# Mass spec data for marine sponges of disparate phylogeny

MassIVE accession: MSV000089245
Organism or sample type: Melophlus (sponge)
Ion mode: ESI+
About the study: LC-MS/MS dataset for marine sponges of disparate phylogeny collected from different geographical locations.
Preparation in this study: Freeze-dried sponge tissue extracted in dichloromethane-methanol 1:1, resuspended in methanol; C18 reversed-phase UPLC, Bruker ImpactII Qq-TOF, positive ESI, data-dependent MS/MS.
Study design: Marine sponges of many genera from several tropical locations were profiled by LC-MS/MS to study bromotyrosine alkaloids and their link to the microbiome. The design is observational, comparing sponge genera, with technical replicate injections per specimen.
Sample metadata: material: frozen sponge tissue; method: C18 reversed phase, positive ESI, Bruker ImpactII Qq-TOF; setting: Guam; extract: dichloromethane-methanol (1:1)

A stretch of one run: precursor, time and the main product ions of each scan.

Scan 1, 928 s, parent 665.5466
104.0706 1.000
105.0739 0.043
310.2738 0.028
324.2533 0.036
325.2565 0.010
342.2996 0.900
343.3032 0.197
344.3064 0.021

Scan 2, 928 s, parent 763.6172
184.0730 0.169
364.2814 0.054
365.2848 0.012
422.3235 1.000
423.3271 0.238
424.3304 0.033
760.6202 0.024
761.6239 0.013

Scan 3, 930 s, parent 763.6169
104.0708 0.014
184.0728 0.240
185.0757 0.016
324.2540 0.010
364.2816 0.056
365.2845 0.012
422.3233 1.000
423.3266 0.235
424.3300 0.032
760.6195 0.033
761.6229 0.021

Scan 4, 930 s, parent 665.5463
90.0553 0.011
104.0703 0.949
105.0738 0.040
118.0851 0.014
310.2731 0.018
324.2525 0.050
325.2564 0.011
338.2690 0.031
339.2720 0.033
342.2993 1.000
343.3027 0.237
344.3047 0.029
356.3147 0.020

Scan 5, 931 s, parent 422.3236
104.0701 0.122
422.3231 1.000

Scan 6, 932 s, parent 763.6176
86.0965 0.016
90.0553 0.020
104.0709 0.034
124.9992 0.026
184.0729 0.715
185.0763 0.045
338.2704 0.015
342.2998 0.013
364.2826 0.060
365.2848 0.014
381.2971 0.024
382.3322 0.048
383.3367 0.013
404.3132 0.301
405.3167 0.079
408.3071 0.017
422.3238 1.000
423.3274 0.240
424.3307 0.033
760.6218 0.091
761.6251 0.060

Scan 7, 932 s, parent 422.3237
104.0707 0.130
422.3238 1.000

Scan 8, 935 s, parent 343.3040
71.0857 0.014
81.0701 0.012
85.1016 0.018
95.0852 0.030
104.0706 1.000
105.0738 0.045
109.1013 0.012
118.0860 0.016
285.2784 0.012
310.2736 0.027
341.3046 0.421
343.3060 0.036

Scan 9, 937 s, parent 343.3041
71.0857 0.017
81.0702 0.013
85.1016 0.016
95.0855 0.029
104.0705 1.000
105.0737 0.043
109.1010 0.020
118.0860 0.019
267.2684 0.010
285.2784 0.010
310.2740 0.028
341.3045 0.514
343.3064 0.037

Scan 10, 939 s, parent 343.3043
71.0857 0.012
95.0858 0.018
104.0704 1.000
105.0740 0.049
109.1011 0.014
118.0864 0.014
310.2741 0.028
341.3044 0.281
343.3039 0.033

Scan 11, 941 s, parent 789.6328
104.0706 0.011
184.0730 0.072
390.2971 0.132
391.3005 0.030
422.3234 1.000
423.3269 0.252
424.3295 0.034
450.3182 0.017

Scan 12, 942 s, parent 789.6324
184.0729 0.083
390.2974 0.122
391.3008 0.031
422.3236 1.000
423.3273 0.246
424.3308 0.032
450.3188 0.024

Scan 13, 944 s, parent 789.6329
104.0709 0.011
184.0731 0.127
390.2982 0.097
391.3019 0.025
422.3242 1.000
423.3277 0.234
424.3307 0.027
450.3193 0.055
451.3225 0.013

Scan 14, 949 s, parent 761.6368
86.0971 0.010
90.0553 0.021
104.0711 0.016
112.0378 0.014
118.0868 0.034
184.0735 0.377
185.0772 0.018
356.3171 0.013
370.3328 0.029
371.3360 0.013
378.2978 0.025
390.2986 0.394
391.3025 0.117
392.3141 1.000
393.3178 0.229
394.2738 0.045
394.3208 0.029
395.2765 0.013
406.2726 0.021
406.3321 0.018
408.3084 0.026
761.6272 0.029

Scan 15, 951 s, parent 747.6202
104.0706 0.019
184.0731 0.116
356.3151 0.014
378.2976 1.000
379.3011 0.235
380.3042 0.028
390.2977 0.483
391.3014 0.118
392.3127 0.124
393.3164 0.026
394.2722 0.059
395.2755 0.012

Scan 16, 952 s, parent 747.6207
104.0705 0.018
184.0730 0.141
356.3153 0.016
378.2974 1.000
379.3013 0.237
380.3048 0.025
390.2975 0.525
391.3011 0.124
392.3121 0.117
393.3161 0.029
394.2718 0.094
395.2741 0.015
747.6108 0.011

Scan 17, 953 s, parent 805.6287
184.0730 0.028
378.2986 0.015
390.2980 0.037
448.3398 0.178
449.3428 0.056
450.3188 1.000
451.3223 0.263
452.3244 0.042

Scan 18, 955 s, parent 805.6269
184.0732 0.016
378.2972 0.011
390.2980 0.033
448.3398 0.120
449.3437 0.035
450.3188 1.000
451.3220 0.271
452.3249 0.043

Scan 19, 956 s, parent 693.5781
104.0706 0.968
105.0739 0.041
118.0856 0.010
324.2893 0.023
338.2687 0.040
356.3158 1.000
357.3191 0.235
358.3224 0.035

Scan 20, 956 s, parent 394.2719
104.0706 1.000
105.0737 0.046
118.0866 0.044
392.3125 0.151
394.2732 0.118

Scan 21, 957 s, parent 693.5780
104.0705 1.000
105.0738 0.046
118.0862 0.036
324.2894 0.024
338.2684 0.036
356.3152 0.908
357.3185 0.210
358.3215 0.024

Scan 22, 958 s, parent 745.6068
86.0968 0.016
104.0706 0.380
105.0732 0.016
118.0860 0.040
124.9991 0.023
184.0728 0.475
185.0765 0.021
356.3158 0.213
357.3195 0.059
378.2974 1.000
379.3011 0.221
380.3037 0.018
390.2975 0.840
391.3011 0.186
392.3112 0.090
393.3158 0.021
394.2713 0.150
394.3323 0.151
395.2743 0.023
395.3338 0.027

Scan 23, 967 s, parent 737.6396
104.0704 1.000
105.0737 0.043
118.0858 0.021
184.0726 0.027
324.2894 0.011
356.3149 0.555
357.3185 0.122
358.3218 0.014
378.2970 0.206
379.3003 0.135
380.3035 0.025
382.3304 0.542
383.3339 0.136
384.3389 0.018

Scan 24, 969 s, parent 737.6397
104.0705 1.000
105.0738 0.041
118.0860 0.036
184.0731 0.029
324.2890 0.012
356.3155 0.525
357.3187 0.116
358.3223 0.013
378.2974 0.101
379.3009 0.071
380.3039 0.012
382.3311 0.526
383.3345 0.132
384.3392 0.017

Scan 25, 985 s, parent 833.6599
118.0865 0.015
184.0734 0.130
369.3360 0.035
392.3132 0.027
404.3134 0.063
405.3176 0.016
450.3195 0.102
450.3552 0.397
451.3224 0.024
451.3586 0.108
452.3621 0.020
462.3558 0.157
463.3586 0.047
464.3348 1.000
465.3386 0.260
466.3408 0.043

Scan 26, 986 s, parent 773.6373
86.0965 0.011
104.0711 0.011
124.9996 0.010
184.0731 0.476
185.0764 0.027
392.3134 1.000
393.3170 0.245
394.3206 0.028
404.3134 0.945
405.3171 0.239
406.3212 0.031
773.6307 0.011

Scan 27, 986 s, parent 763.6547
104.0707 1.000
105.0738 0.040
118.0863 0.042
184.0734 0.110
350.3062 0.018
370.3325 0.021
378.2983 0.014
382.3317 1.000
383.3354 0.242
384.3410 0.035
392.3138 0.974
393.3172 0.245
394.3208 0.032
404.3148 0.015
760.6223 0.014
761.6299 0.012

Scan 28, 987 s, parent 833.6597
184.0732 0.075
369.3370 0.015
392.3135 0.013
404.3141 0.052
405.3168 0.015
450.3217 0.047
450.3555 0.317
451.3252 0.014
451.3591 0.086
452.3617 0.015
462.3564 0.029
463.3602 0.010
464.3349 1.000
465.3383 0.265
466.3409 0.042

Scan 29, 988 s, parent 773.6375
86.0970 0.016
104.0707 0.010
118.0863 0.014
125.0002 0.013
184.0730 0.572
185.0762 0.034
392.3133 1.000
393.3169 0.232
394.3203 0.030
404.3132 0.992
405.3167 0.243
406.3211 0.032
773.6303 0.013

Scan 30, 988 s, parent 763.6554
104.0706 0.883
105.0738 0.036
118.0859 0.027
184.0730 0.108
350.3059 0.018
370.3318 0.014
382.3309 0.873
383.3343 0.211
384.3414 0.034
392.3130 1.000
393.3165 0.253
394.3196 0.038
404.3133 0.010
760.6205 0.014
761.6284 0.010

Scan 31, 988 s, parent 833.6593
184.0733 0.042
404.3133 0.037
405.3167 0.011
450.3193 0.020
450.3551 0.135
451.3588 0.041
462.3550 0.015
464.3341 1.000
465.3376 0.273
466.3405 0.043

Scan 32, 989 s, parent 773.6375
86.0970 0.012
118.0863 0.021
124.9998 0.014
184.0731 0.624
185.0766 0.031
392.3134 0.921
393.3165 0.223
394.3207 0.024
404.3134 1.000
405.3171 0.247
406.3225 0.036
408.3472 0.013
773.6285 0.011

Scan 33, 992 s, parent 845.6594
184.0732 0.097
393.2979 0.022
404.3134 0.032
464.3348 1.000
465.3391 0.247
466.3408 0.039
476.3349 0.037
477.3368 0.011
478.3509 0.115
479.3530 0.025
480.3097 0.023

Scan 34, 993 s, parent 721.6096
104.0706 0.836
105.0738 0.037
118.0862 0.026
338.3057 0.022
352.2846 0.086
353.2884 0.021
356.3162 0.017
370.3314 1.000
371.3349 0.236
372.3369 0.031
374.2663 0.010

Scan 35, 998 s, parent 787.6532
118.0862 0.020
124.9998 0.011
184.0729 0.354
185.0754 0.021
392.3131 0.374
393.3168 0.084
396.3477 0.015
404.3135 0.045
406.3290 0.033
418.3286 1.000
419.3324 0.269
420.3362 0.045
422.3244 0.017

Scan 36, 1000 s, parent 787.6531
86.0966 0.011
104.0705 0.026
118.0865 0.011
124.9995 0.012
184.0729 0.376
185.0759 0.019
370.3307 0.026
392.3130 0.362
393.3167 0.090
404.3119 0.011
406.3292 0.020
418.3287 1.000
419.3322 0.253
420.3365 0.036
422.3241 0.017

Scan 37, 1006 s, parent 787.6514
86.0967 0.014
104.0706 0.035
125.0000 0.018
184.0726 0.783
185.0754 0.050
370.3308 0.039
392.3132 0.516
393.3167 0.117
406.3298 0.015
418.3283 1.000
419.3323 0.272
420.3370 0.045

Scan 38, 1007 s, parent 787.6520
86.0967 0.018
104.0707 0.029
124.9995 0.029
184.0727 0.897
185.0758 0.044
370.3307 0.012
392.3125 0.492
393.3162 0.112
394.3190 0.016
404.3129 0.026
406.3283 0.052
407.3300 0.014
418.3281 1.000
419.3317 0.269
420.3353 0.037

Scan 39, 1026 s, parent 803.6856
104.0708 0.093
184.0732 0.285
185.0754 0.015
384.3476 0.047
385.3492 0.013
406.3291 1.000
407.3323 0.249
408.3347 0.031
418.3295 0.134
419.3327 0.030
420.3448 0.165
421.3485 0.042
422.3035 0.282
422.3622 0.047
423.3055 0.060
423.3658 0.016
425.3410 0.013
800.6506 0.013

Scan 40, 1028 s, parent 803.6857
104.0708 0.096
184.0732 0.325
185.0764 0.024
384.3474 0.051
385.3506 0.014
406.3290 1.000
407.3328 0.238
408.3357 0.033
418.3296 0.145
419.3323 0.043
420.3448 0.166
421.3490 0.041
422.3031 0.268
422.3625 0.032
423.3065 0.052
425.3420 0.035
800.6482 0.014
